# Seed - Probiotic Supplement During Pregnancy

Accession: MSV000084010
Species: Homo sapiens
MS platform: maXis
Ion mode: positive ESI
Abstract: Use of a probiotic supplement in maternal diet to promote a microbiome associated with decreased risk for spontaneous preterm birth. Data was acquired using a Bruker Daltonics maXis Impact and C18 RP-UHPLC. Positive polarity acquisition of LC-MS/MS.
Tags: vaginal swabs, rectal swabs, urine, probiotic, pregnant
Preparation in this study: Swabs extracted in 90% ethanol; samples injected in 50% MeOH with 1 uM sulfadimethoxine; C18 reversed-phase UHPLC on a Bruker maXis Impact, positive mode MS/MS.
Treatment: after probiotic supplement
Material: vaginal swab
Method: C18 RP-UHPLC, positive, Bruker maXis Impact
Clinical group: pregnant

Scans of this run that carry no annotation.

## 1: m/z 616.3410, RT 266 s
strong (>30%): 616.3414 540.0046 477.9879 558.0171
medium (5-30%): 413.9721 393.9721 475.9933 331.9516 614.6713 351.9543 415.9702 337.1072 457.9822 455.9911

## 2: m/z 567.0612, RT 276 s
strong (>30%): 261.1089
medium (5-30%): 133.0835 258.0981 262.1115 89.0558 177.1100 564.3638 567.0612 178.9975 210.1213 149.0800
weak (<5%): 197.0844 565.3684 221.1320

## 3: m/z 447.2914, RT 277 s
strong (>30%): 447.2933
medium (5-30%): 160.9895 179.0020
weak (<5%): 261.1042 260.0977 137.0450 161.9922

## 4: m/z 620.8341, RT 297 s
strong (>30%): 540.0051 477.9880
medium (5-30%): 558.0175 475.9922 393.9682 455.9837 415.9737 413.9767 331.9531 541.0096 289.9408 269.9360 351.9588 353.9552

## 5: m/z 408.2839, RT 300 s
strong (>30%): 114.0637 295.2258
medium (5-30%): 296.2242 115.0670 277.2126 101.0561 137.0457 217.0927 392.2841 165.1261 135.0016

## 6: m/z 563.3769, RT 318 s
strong (>30%): 563.3760
weak (<5%): 561.3401

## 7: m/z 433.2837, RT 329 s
strong (>30%): 137.0439 136.0604
medium (5-30%): 138.0479

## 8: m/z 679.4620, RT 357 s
strong (>30%): 679.4617
weak (<5%): 677.4453 337.2724 365.1350 311.1182 337.1026

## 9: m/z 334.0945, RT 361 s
strong (>30%): 149.0575 105.0314 160.9888
medium (5-30%): 178.9994 197.0101 150.0609 249.0410 106.0353
weak (<5%): 267.0528

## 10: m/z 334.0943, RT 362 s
strong (>30%): 149.0574 105.0314 160.9889
medium (5-30%): 178.9996 197.0100 150.0608 249.0405
weak (<5%): 106.0348

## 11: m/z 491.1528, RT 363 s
strong (>30%): 334.0942 149.0576 105.0314 475.1055
medium (5-30%): 371.0787 160.9889 476.1084 178.9995 249.0415 335.0967 267.0519 150.0608 197.0101 372.0825

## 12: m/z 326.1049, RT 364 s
strong (>30%): 149.0578 105.0314
medium (5-30%): 163.0733 207.0470 163.0216 150.0622 181.0338 189.0350 106.0358 173.0206
